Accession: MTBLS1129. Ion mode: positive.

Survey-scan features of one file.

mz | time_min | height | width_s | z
703.943 | 4.21 | 7.2e3 | 2 | -
606.103 | 4.21 | 7.0e3 | 2 | -
612.670 | 4.22 | 1.9e4 | 2 | -
612.808 | 4.22 | 1.8e4 | 2 | 1
607.232 | 4.22 | 1.3e4 | 2 | -
618.961 | 4.22 | 1.3e4 | 2 | 1
619.110 | 4.22 | 1.2e4 | 2 | -
619.809 | 4.22 | 1.2e4 | 2 | -
618.818 | 4.22 | 8.6e3 | 2 | -
711.117 | 4.22 | 8.3e3 | 2 | -
625.538 | 4.23 | 9.6e3 | 1 | -
625.968 | 4.23 | 8.5e3 | 2 | -
625.814 | 4.23 | 8.4e3 | 2 | -
631.684 | 4.23 | 7.9e3 | 2 | -
630.971 | 4.23 | 6.7e3 | 1 | -
625.113 | 4.23 | 5.4e3 | 2 | -
631.117 | 4.23 | 5.3e3 | 2 | -
638.678 | 4.23 | 4.8e3 | 2 | -
631.539 | 4.24 | 6.7e3 | 2 | -
929.218 | 4.27 | 1.0e4 | 5 | -
479.142 | 4.28 | 3.0e4 | 3 | 1
929.129 | 4.28 | 1.0e4 | 4 | -
928.942 | 4.28 | 8.9e3 | 4 | -
470.135 | 4.28 | 6.1e3 | 2 | -
472.133 | 4.28 | 5.7e3 | 2 | -
255.945 | 4.28 | 8.8e3 | 2 | -
202.216 | 4.29 | 1.0e4 | 2 | -
290.074 | 4.30 | 7.9e3 | 5 | -
353.230 | 4.31 | 1.2e4 | 3 | 1
261.110 | 4.32 | 3.6e4 | 3 | -
199.182 | 4.35 | 1.6e4 | 2 | -
262.236 | 4.35 | 1.3e4 | 2 | -
246.151 | 4.41 | 7.4e3 | 3 | -
216.098 | 4.41 | 4.9e3 | 3 | -
357.187 | 4.43 | 1.3e4 | 2 | -
231.907 | 4.44 | 6.3e3 | 14 | -
401.214 | 4.48 | 1.9e4 | 2 | 1
237.002 | 4.50 | 5.6e3 | 2 | -
198.940 | 4.51 | 1.9e4 | 1 | -
101.949 | 4.51 | 1.1e4 | 37 | -
231.907 | 4.51 | 9.3e3 | 30 | -
273.955 | 4.51 | 5.0e3 | 10 | -
141.958 | 4.53 | 4.9e3 | 23 | -
255.942 | 4.54 | 9.8e3 | 4 | -
557.217 | 4.56 | 1.3e4 | 2 | 1
236.999 | 4.57 | 5.5e3 | 20 | -
239.966 | 4.58 | 7.8e3 | 31 | -
272.933 | 4.59 | 7.4e3 | 5 | -
177.951 | 4.59 | 4.8e3 | 4 | -
287.173 | 4.60 | 6.8e3 | 2 | -
761.584 | 4.60 | 6.0e3 | 18 | -
367.136 | 4.62 | 6.4e3 | 3 | -
250.177 | 4.64 | 1.1e4 | 7 | 1
272.933 | 4.67 | 7.8e3 | 3 | -
255.945 | 4.68 | 1.1e4 | 6 | -
143.996 | 4.70 | 2.8e4 | 107 | -
271.188 | 4.70 | 1.1e4 | 3 | -
247.176 | 4.72 | 6.9e3 | 3 | -
782.565 | 4.72 | 6.0e3 | 17 | 1
292.153 | 4.73 | 1.7e4 | 3 | 1
156.040 | 4.75 | 1.0e4 | 124 | 2
165.046 | 4.76 | 6.8e3 | 106 | -
236.999 | 4.76 | 6.4e3 | 13 | -
128.019 | 4.80 | 9.5e3 | 124 | -
218.151 | 4.80 | 5.3e3 | 25 | -
139.017 | 4.80 | 6.2e3 | 123 | -
239.966 | 4.81 | 8.4e3 | 11 | -
160.986 | 4.82 | 8.2e3 | 106 | -
786.597 | 4.82 | 6.5e3 | 27 | -
353.156 | 4.83 | 1.8e4 | 3 | 1
97.991 | 4.84 | 4.2e4 | 108 | -
365.279 | 4.86 | 4.9e3 | 2 | -
475.238 | 4.86 | 1.2e4 | 3 | 1
130.967 | 4.88 | 2.7e4 | 82 | -
82.014 | 4.88 | 6.4e3 | 83 | -
786.606 | 4.88 | 5.9e3 | 3 | 1
142.976 | 4.90 | 3.6e4 | 125 | -
288.291 | 4.90 | 5.8e3 | 2 | -
177.953 | 4.90 | 4.9e3 | 39 | -
299.181 | 4.90 | 4.0e4 | 2 | 1
185.114 | 4.90 | 7.3e3 | 105 | -
272.933 | 4.92 | 8.2e3 | 18 | -
237.002 | 4.92 | 5.6e3 | 3 | -
208.943 | 4.93 | 6.7e3 | 105 | -
126.990 | 4.93 | 4.8e3 | 4 | -
343.207 | 4.94 | 1.2e4 | 3 | -
236.999 | 4.95 | 6.4e3 | 7 | -
700.128 | 4.97 | 1.3e4 | 3 | 1
616.624 | 4.97 | 5.0e3 | 2 | -
616.429 | 4.97 | 3.6e4 | 3 | 1
614.181 | 4.97 | 2.8e4 | 3 | 1
684.161 | 4.97 | 1.2e4 | 3 | 1
357.082 | 4.97 | 8.2e3 | 5 | 2
336.570 | 4.97 | 7.2e3 | 4 | 2
288.291 | 4.98 | 9.9e3 | 3 | -
348.079 | 4.98 | 8.8e3 | 4 | 2
245.077 | 4.98 | 6.0e3 | 3 | -
385.303 | 4.98 | 5.6e3 | 2 | -
298.044 | 5.01 | 3.9e4 | 2 | -
188.918 | 5.01 | 1.3e4 | 1 | -
318.877 | 5.01 | 1.1e4 | 1 | -
194.153 | 5.01 | 1.0e4 | 68 | -
273.953 | 5.01 | 5.9e3 | 24 | -
272.257 | 5.02 | 9.9e3 | 2 | -
254.249 | 5.03 | 6.4e3 | 3 | -
255.945 | 5.07 | 1.2e4 | 27 | -
126.990 | 5.08 | 4.9e3 | 22 | -
289.292 | 5.08 | 5.6e3 | 2 | -
158.961 | 5.09 | 1.1e4 | 109 | -
231.907 | 5.09 | 6.6e3 | 6 | -
318.105 | 5.11 | 1.3e4 | 4 | 1
535.204 | 5.11 | 2.9e4 | 3 | 1
254.249 | 5.14 | 3.5e4 | 2 | 1
214.251 | 5.16 | 2.1e4 | 3 | -
348.989 | 5.17 | 7.6e3 | 3 | -
350.987 | 5.17 | 7.0e3 | 4 | -
218.151 | 5.18 | 5.9e3 | 30 | -
327.177 | 5.19 | 3.6e4 | 3 | 1
272.933 | 5.19 | 8.4e3 | 11 | -
256.299 | 5.19 | 7.8e3 | 3 | -
228.267 | 5.21 | 9.8e3 | 3 | -
230.246 | 5.21 | 3.6e4 | 3 | 1
228.270 | 5.21 | 9.7e3 | 3 | -
255.942 | 5.22 | 1.1e4 | 3 | -
372.244 | 5.23 | 9.7e3 | 3 | 1
272.936 | 5.23 | 8.1e3 | 2 | -
231.907 | 5.24 | 7.0e3 | 8 | -
239.966 | 5.25 | 8.6e3 | 19 | -
184.002 | 5.27 | 1.3e4 | 108 | -
112.977 | 5.28 | 1.2e4 | 125 | -
255.945 | 5.28 | 1.2e4 | 3 | -
839.461 | 5.28 | 1.1e4 | 3 | -
839.659 | 5.28 | 9.5e3 | 3 | -
839.258 | 5.28 | 7.8e3 | 3 | 1
839.866 | 5.28 | 7.3e3 | 3 | -
847.049 | 5.28 | 6.1e3 | 3 | -
238.216 | 5.28 | 5.8e3 | 3 | -
846.849 | 5.28 | 5.0e3 | 3 | 1
847.249 | 5.28 | 5.6e3 | 3 | -
298.274 | 5.32 | 2.1e4 | 2 | 1
255.945 | 5.32 | 1.2e4 | 2 | -
174.127 | 5.32 | 2.6e4 | 3 | 1
320.255 | 5.32 | 1.1e4 | 2 | -
324.235 | 5.34 | 3.1e4 | 3 | 1
272.933 | 5.36 | 8.2e3 | 12 | -
237.002 | 5.36 | 5.7e3 | 4 | -
215.092 | 5.40 | 5.9e3 | 68 | -
437.193 | 5.41 | 2.3e4 | 3 | 1
415.210 | 5.41 | 8.5e3 | 3 | 1
126.990 | 5.41 | 5.2e3 | 7 | -
453.171 | 5.42 | 7.3e3 | 4 | -
134.116 | 5.42 | 6.0e3 | 114 | 1
438.193 | 5.42 | 5.8e3 | 3 | 1
370.293 | 5.42 | 5.6e3 | 1 | -
429.368 | 5.43 | 2.3e4 | 2 | 1
268.264 | 5.43 | 1.5e4 | 3 | -
346.197 | 5.44 | 2.0e4 | 3 | 1
238.112 | 5.45 | 3.1e4 | 2 | 2
459.465 | 5.45 | 3.7e4 | 3 | -
159.076 | 5.45 | 9.5e3 | 3 | -
325.139 | 5.45 | 8.7e3 | 3 | 1
307.128 | 5.45 | 8.6e3 | 3 | -
300.289 | 5.45 | 7.6e3 | 3 | 1
482.323 | 5.45 | 6.6e3 | 3 | -
236.999 | 5.46 | 5.4e3 | 6 | -
272.936 | 5.47 | 7.7e3 | 3 | -
370.295 | 5.48 | 1.0e4 | 2 | -
337.232 | 5.49 | 6.3e3 | 6 | -
302.305 | 5.50 | 3.8e4 | 3 | 1
468.308 | 5.50 | 1.8e4 | 3 | 1
293.206 | 5.50 | 5.8e3 | 6 | -
457.228 | 5.51 | 9.5e3 | 3 | -
298.045 | 5.51 | 3.4e4 | 3 | -
188.919 | 5.51 | 1.3e4 | 2 | -
316.055 | 5.51 | 1.2e4 | 2 | -
231.907 | 5.51 | 8.6e3 | 28 | -
151.034 | 5.51 | 8.1e3 | 80 | -
280.096 | 5.51 | 7.8e3 | 2 | -
167.012 | 5.52 | 1.5e4 | 117 | -
539.207 | 5.52 | 1.4e4 | 3 | 1
272.933 | 5.52 | 8.4e3 | 29 | -
218.151 | 5.52 | 5.0e3 | 5 | -
318.300 | 5.52 | 4.0e4 | 3 | 1
258.278 | 5.53 | 5.9e3 | 2 | -
158.027 | 5.54 | 2.8e4 | 125 | -
110.008 | 5.54 | 1.7e4 | 90 | -
256.168 | 5.54 | 5.1e3 | 3 | -
272.200 | 5.55 | 2.0e4 | 3 | 1
459.378 | 5.55 | 8.1e3 | 3 | 1
236.999 | 5.55 | 5.2e3 | 3 | -
370.352 | 5.55 | 4.9e3 | 3 | -
218.148 | 5.55 | 4.9e3 | 2 | -
123.040 | 5.56 | 1.2e4 | 125 | -
239.966 | 5.56 | 8.8e3 | 15 | -
126.989 | 5.57 | 4.9e3 | 16 | -
603.533 | 5.57 | 4.8e3 | 32 | 1
126.994 | 5.58 | 4.8e3 | 3 | -
455.381 | 5.59 | 1.1e4 | 3 | 1
255.945 | 5.60 | 1.1e4 | 21 | -
346.309 | 5.60 | 6.5e3 | 3 | 1
